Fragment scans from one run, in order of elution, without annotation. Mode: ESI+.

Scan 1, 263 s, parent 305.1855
strong (>30%): 180.1019 290.2117
medium (5-30%): 120.0798 121.0299 122.0957 131.0023 131.0852 182.1180 262.2173 291.2133

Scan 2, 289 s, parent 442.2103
strong (>30%): 137.0598 177.0544 308.0682 351.0860
medium (5-30%): 138.0625 145.0285 178.0586 267.1702 422.1595 439.1872

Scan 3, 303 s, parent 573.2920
strong (>30%): 283.1648
medium (5-30%): 116.0702 120.0809 154.0484 170.0808 239.1400 263.1391 284.1688 311.1591 458.2265

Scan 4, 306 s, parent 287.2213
strong (>30%): 197.1080 206.1134 215.1190 224.1241
medium (5-30%): 95.0852 107.0852 145.0995 159.1160 161.1318 233.1284

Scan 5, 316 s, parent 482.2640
strong (>30%): 317.1789 335.1891 353.1997
medium (5-30%): 121.1012 161.1325 162.1113 173.1319 289.1909 318.1830 336.1939

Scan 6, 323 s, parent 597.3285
strong (>30%): 180.1015 210.0910 238.0856 323.1746
medium (5-30%): 181.1047 239.0898 256.0967 303.1692 304.1727 351.1701

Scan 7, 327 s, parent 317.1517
strong (>30%): 180.1017
medium (5-30%): 123.1171 138.0915 181.1063 204.0326 206.0485 222.0439 224.0596 240.0546 242.0698

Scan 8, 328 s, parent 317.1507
strong (>30%): 180.1009 204.0329
medium (5-30%): 120.0809 124.0760 138.0912 181.1037 206.0498 222.0434 224.0589 240.0522

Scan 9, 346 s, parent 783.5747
strong (>30%): 309.2570 355.2622 373.2726 391.2833
medium (5-30%): 310.2603 337.2518 338.2556 356.2660 374.2756 392.2864

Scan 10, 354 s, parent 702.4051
strong (>30%): 333.1797
medium (5-30%): 229.1544 287.1744 334.1820 474.2581 587.3405
weak (<5%): 116.0702 402.2361 446.2639 475.2623

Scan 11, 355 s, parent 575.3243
strong (>30%): 271.1794 299.1742
medium (5-30%): 158.0959 172.1151 229.1542 272.1828 300.1759 319.1827 347.1784 412.2576

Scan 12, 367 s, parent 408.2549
strong (>30%): 243.2096 337.2503 355.2612 357.2762
medium (5-30%): 135.1159 147.1153 161.1319 244.2129 289.2158 356.2637

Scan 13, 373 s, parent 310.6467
strong (>30%): 184.0058 186.0214 202.0170 230.0107 248.0223 266.0313
medium (5-30%): 145.0997 220.0267 238.0381 240.0542

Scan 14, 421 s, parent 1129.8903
strong (>30%): 359.2921
medium (5-30%): 245.2271 249.1829 323.2750 341.2822 360.2958
weak (<5%): 149.1312 151.1479 195.1381 209.1527

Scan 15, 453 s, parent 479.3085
strong (>30%): 479.3102
medium (5-30%): 97.0651 123.0410 123.0798 137.0581 181.0806 187.0341 327.1906 395.2559 477.3239

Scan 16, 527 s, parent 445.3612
strong (>30%): 445.3596
medium (5-30%): 123.0391 123.0780 137.0567 165.0890 181.0814 235.1291 255.1194 443.2200 443.3564

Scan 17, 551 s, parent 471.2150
strong (>30%): 123.0402 137.0558 181.0824 193.0822 209.0758 223.0921 267.1145
medium (5-30%): 179.0662 197.0736 341.1557

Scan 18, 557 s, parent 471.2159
strong (>30%): 123.0399 469.3803
medium (5-30%): 137.0558 179.0650 193.0805 197.0762 209.0761 237.1088 255.1145 267.1206

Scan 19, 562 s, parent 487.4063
strong (>30%): 487.4063
medium (5-30%): 123.0404 137.0556 181.0828 183.0598 197.0743 209.0759 223.0934 255.1136 485.3895

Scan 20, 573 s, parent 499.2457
strong (>30%): 123.0405 137.0558 179.0636 181.0809 195.0972 223.0910 237.1075 255.1167 295.1500
medium (5-30%): 209.0777

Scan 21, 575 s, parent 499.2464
strong (>30%): 123.0399 123.0795 181.0809 193.0813 195.0971 197.0771 209.0761 223.0926 237.1056
medium (5-30%): 235.1277

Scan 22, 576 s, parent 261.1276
strong (>30%): 261.1280
medium (5-30%): 105.0683 119.0811 123.0787 179.1036

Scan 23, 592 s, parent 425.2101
strong (>30%): 123.0397 179.0653 181.0824 193.0811 223.0913 235.1286 237.1078 293.1318 295.1492 423.2283

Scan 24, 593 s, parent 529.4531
strong (>30%): 529.4529
medium (5-30%): 123.0397 137.0573 181.0821 195.0958 197.0763 209.0757 267.1180 527.3856 527.4357

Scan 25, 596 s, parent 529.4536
strong (>30%): 529.4526
medium (5-30%): 123.0398 137.0560 181.0811 193.0814 197.0763 209.0759 221.1121 267.1181 527.4341

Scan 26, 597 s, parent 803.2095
strong (>30%): 803.2083
medium (5-30%): 409.2619 467.3007 525.3467
weak (<5%): 117.0893 123.0396 137.0557 438.2820 496.3221 554.8666

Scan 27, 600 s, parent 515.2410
strong (>30%): 123.0398 181.0813 193.0801 195.0963 197.0756 209.0777 237.1068 251.1231 255.1157 269.1329

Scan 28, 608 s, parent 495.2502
strong (>30%): 123.0405 137.0551 181.0819 193.0809 197.0744 209.0762 221.1112 237.1073 251.1218 493.2310

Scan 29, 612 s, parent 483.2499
strong (>30%): 123.0405 137.0552 181.0821 209.0765 221.1119 223.0907 235.1278 237.1078 481.2365 483.2500

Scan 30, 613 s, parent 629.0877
strong (>30%): 629.0861
medium (5-30%): 123.0398 181.0816 197.0750 209.0754 237.1072 255.1194 329.1552 438.2802 627.5273

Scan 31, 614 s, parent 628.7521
strong (>30%): 628.7521
medium (5-30%): 123.0399 137.0553 181.0811 197.0754 211.0909 251.1210 255.1167 325.1582 329.1532

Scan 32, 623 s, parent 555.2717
strong (>30%): 123.0397 137.0562 179.0652 181.0812 197.0780 209.0769 223.0923 235.1269 237.1084 255.1175

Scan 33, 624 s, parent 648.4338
strong (>30%): 648.4326
medium (5-30%): 123.0399 329.1532
weak (<5%): 137.0556 197.0761 209.0759 255.1159 389.2459 447.2901 645.5331

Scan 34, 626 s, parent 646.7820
strong (>30%): 123.0403 137.0557 181.0803 195.0978 197.0759 237.1069 255.1176 329.1555 447.2909 621.4165

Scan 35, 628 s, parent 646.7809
strong (>30%): 123.0408 137.0556 181.0809 195.0983 197.0761 209.0767 237.1075 255.1186 329.1544 643.5159

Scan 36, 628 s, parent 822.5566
strong (>30%): 822.5568
weak (<5%): 123.0399 409.2632 438.2837 467.3036 496.3239 525.3425 554.3646 795.5380 819.2015

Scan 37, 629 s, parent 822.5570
strong (>30%): 822.5566
medium (5-30%): 409.2625 467.3019 496.3245
weak (<5%): 186.1211 380.2419 438.2832 467.8073 525.3433 554.3621

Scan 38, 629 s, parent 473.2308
strong (>30%): 123.0401 181.0807 197.0761 209.0765 255.1195 267.1209
medium (5-30%): 137.0551 195.0963 237.1048 473.2265

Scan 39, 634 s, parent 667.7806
strong (>30%): 667.7797
medium (5-30%): 123.0397
weak (<5%): 137.0554 197.0770 237.1076 329.1525 389.2438 409.2613 438.2839 621.4130

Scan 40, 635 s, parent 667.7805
strong (>30%): 667.7797
medium (5-30%): 123.0405
weak (<5%): 181.0814 197.0757 389.2434 409.2595 438.2821 447.2867 467.3043 621.4122

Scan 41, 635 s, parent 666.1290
strong (>30%): 123.0403 197.0751 329.1535 389.2486 409.2630 438.2821 447.2880 496.3249 505.3294 621.4093

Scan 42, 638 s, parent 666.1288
strong (>30%): 123.0404 181.0815 209.0766 329.1546 389.2493 409.2610 438.2805 505.3295 563.3713 621.4114

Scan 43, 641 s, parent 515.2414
strong (>30%): 123.0395 137.0559 181.0814 195.0975 197.0764 209.0750 237.1084 251.1213 255.1167
medium (5-30%): 177.0852

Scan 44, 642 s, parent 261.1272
strong (>30%): 261.1270
medium (5-30%): 259.1140
weak (<5%): 123.0786 133.1019 161.0913

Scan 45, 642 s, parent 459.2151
strong (>30%): 123.0400 137.0555 181.0818 183.0607 195.0959 197.0768 237.1065 255.1169 269.1330 457.3362

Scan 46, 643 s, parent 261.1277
strong (>30%): 261.1275
medium (5-30%): 189.0906
weak (<5%): 117.0668 121.0878

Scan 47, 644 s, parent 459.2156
strong (>30%): 123.0403 137.0559 181.0823 183.0618 195.0972 197.0757 255.1159 269.1334
medium (5-30%): 237.1079 457.3474

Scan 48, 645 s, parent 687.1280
strong (>30%): 687.1265
medium (5-30%): 123.0403 137.0556 197.0757 255.1185 329.1529 685.4247 685.5631
weak (<5%): 181.0797 209.0762

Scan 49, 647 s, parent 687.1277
strong (>30%): 687.1266
medium (5-30%): 329.1536
weak (<5%): 123.0401 255.1158 409.2623 438.2797 467.3013 496.3228 679.4532 685.4266

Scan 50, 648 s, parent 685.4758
strong (>30%): 123.0393 181.0796 197.0763 329.1536 389.2461 409.2608 438.2836 447.2891 467.3015 496.3220

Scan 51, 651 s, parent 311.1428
strong (>30%): 123.0407 181.0811
medium (5-30%): 121.0601 179.0666 183.0614 237.1079 251.1213 255.1185 309.1622 311.1438

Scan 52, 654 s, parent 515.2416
strong (>30%): 123.0401 137.0559 181.0820 183.0604 197.0771 209.0764 237.1069 255.1171 267.1174 513.2580

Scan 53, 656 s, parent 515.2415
strong (>30%): 123.0399 137.0558 181.0818 195.0968 197.0762 237.1071 255.1175 513.2615
medium (5-30%): 209.0748 267.1175

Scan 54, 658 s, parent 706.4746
strong (>30%): 706.4737
medium (5-30%): 123.0399 255.1174 329.1521
weak (<5%): 137.0553 181.0810 195.0968 197.0755 237.1085 403.1918

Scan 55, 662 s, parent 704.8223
strong (>30%): 123.0394 197.0746 329.1518 389.2452 409.2619 438.2833 447.2877 467.3047 496.3232 679.4542

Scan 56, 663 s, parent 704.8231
strong (>30%): 123.0402 137.0552 195.0970 255.1183 329.1535 389.2453 438.2829 467.3054 496.3262 679.4554

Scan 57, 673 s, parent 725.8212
strong (>30%): 725.8214
medium (5-30%): 123.0393 197.0758 685.4286 686.4302
weak (<5%): 137.0557 181.0810 329.1530 438.2778 496.3224

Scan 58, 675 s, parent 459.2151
strong (>30%): 123.0403 137.0554 181.0820 183.0603 197.0759 237.1064 251.1244 255.1180 269.1326
medium (5-30%): 329.1503

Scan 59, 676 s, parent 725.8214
strong (>30%): 725.8216
medium (5-30%): 685.4276
weak (<5%): 123.0402 237.1069 389.2443 409.2639 438.2854 467.3030 496.3264 686.4362

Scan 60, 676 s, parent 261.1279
strong (>30%): 261.1280
medium (5-30%): 259.1180
weak (<5%): 161.0953 163.1107

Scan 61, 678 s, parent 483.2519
strong (>30%): 123.0404 137.0556 179.0664 181.0803 193.0821 195.0970 209.0771 223.0908 237.1073 255.1166

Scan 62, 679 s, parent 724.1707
strong (>30%): 123.0388 137.0564 197.0755 237.1065 438.2816 447.2914 467.3089 685.4296 721.2297 721.4790

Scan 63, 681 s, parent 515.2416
strong (>30%): 123.0402 137.0564 181.0825 197.0760 209.0752 237.1077 255.1163
medium (5-30%): 183.0592 211.0916 311.1430

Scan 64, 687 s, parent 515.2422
strong (>30%): 123.0409 137.0557 181.0811 195.0978 197.0770 209.0768 237.1077 255.1184
medium (5-30%): 183.0622 267.1195

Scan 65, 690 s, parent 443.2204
strong (>30%): 123.0402 137.0560 181.0807 197.0777 209.0762 223.0914 237.1078 255.1170
medium (5-30%): 179.0661 183.0616

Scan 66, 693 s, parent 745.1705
strong (>30%): 745.1705
weak (<5%): 123.0398 181.0822 255.1174 329.1528 409.2645 438.2831 467.3061 496.3252 737.4990

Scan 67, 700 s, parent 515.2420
strong (>30%): 123.0405 137.0556 181.0825 195.0986 197.0768 209.0763 237.1096 251.1245 255.1163
medium (5-30%): 295.1481

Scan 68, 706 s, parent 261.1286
strong (>30%): 261.1287
medium (5-30%): 259.1139
weak (<5%): 205.1288

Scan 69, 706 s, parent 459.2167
strong (>30%): 123.0414 137.0562 181.0822 197.0761 255.1185 269.1348 329.1520
medium (5-30%): 183.0604 237.1090 457.3350

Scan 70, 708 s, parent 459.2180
strong (>30%): 123.0412 137.0559 181.0819 183.0627 193.0798 197.0774 255.1194 269.1342 329.1529
medium (5-30%): 457.3139

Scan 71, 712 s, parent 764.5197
strong (>30%): 764.5194
weak (<5%): 123.0410 137.0571 197.0761 255.1194 329.1554 403.1901 409.2628 438.2827 467.3062

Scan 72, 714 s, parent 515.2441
strong (>30%): 123.0403 137.0571 181.0823 195.1001 197.0776 209.0770 237.1087 251.1213 255.1183 267.1174

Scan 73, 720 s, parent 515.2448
strong (>30%): 123.0409 137.0576 181.0823 193.0840 197.0783 209.0770 237.1100 251.1232 255.1170
medium (5-30%): 311.1436

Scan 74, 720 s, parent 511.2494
strong (>30%): 123.0414 137.0563 181.0827 193.0814 195.0961 197.0787 209.0768 255.1204 256.2620 267.1202

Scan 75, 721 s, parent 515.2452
strong (>30%): 123.0398 137.0570 181.0833 193.0831 197.0770 209.0780 237.1095 255.1189 256.2640
medium (5-30%): 251.1236

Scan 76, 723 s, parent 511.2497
strong (>30%): 123.0411 137.0563 181.0833 193.0827 197.0785 209.0759 237.1092 267.1188 509.2591 511.2508

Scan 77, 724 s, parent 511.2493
strong (>30%): 123.0409 137.0572 181.0829 193.0836 209.0772 237.1097 255.1202 267.1190
medium (5-30%): 197.0772 235.1303

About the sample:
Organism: Mus musculus
Instrument: maXis
Preparation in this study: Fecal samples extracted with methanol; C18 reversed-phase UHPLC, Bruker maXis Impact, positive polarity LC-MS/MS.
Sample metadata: material: feces; extract: methanol; method: C18 RP-UHPLC, positive mode, maXis Impact
Study: SEED Mouse Fecal
Keywords: mouse, fecal, SEED
Accession: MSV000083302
